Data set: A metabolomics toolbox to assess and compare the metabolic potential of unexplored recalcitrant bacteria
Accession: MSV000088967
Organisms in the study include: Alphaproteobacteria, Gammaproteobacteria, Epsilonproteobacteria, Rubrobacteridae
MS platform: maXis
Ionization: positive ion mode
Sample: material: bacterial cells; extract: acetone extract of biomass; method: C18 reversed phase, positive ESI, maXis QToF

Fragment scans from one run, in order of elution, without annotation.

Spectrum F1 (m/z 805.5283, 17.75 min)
|m/z|intensidad|
|---:|---:|
|805.528|100|

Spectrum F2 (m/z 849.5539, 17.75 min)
|m/z|intensidad|
|---:|---:|
|849.554|100|

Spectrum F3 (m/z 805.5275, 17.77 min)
|m/z|intensidad|
|---:|---:|
|805.528|100|

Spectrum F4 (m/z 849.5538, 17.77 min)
|m/z|intensidad|
|---:|---:|
|849.554|100|

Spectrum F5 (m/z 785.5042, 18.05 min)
|m/z|intensidad|
|---:|---:|
|785.503|100|

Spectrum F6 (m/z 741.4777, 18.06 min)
|m/z|intensidad|
|---:|---:|
|741.477|100|

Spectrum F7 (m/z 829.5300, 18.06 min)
|m/z|intensidad|
|---:|---:|
|829.530|100|

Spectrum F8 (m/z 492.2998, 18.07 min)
|m/z|intensidad|
|---:|---:|
|89.060|1|
|305.249|1|
|492.299|100|

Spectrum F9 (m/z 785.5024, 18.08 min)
|m/z|intensidad|
|---:|---:|
|507.277|1|
|785.502|100|

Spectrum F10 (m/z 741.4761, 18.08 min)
|m/z|intensidad|
|---:|---:|
|741.477|100|

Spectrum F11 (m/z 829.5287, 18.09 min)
|m/z|intensidad|
|---:|---:|
|829.529|100|

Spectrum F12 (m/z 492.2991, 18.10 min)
|m/z|intensidad|
|---:|---:|
|305.247|1|
|492.298|100|
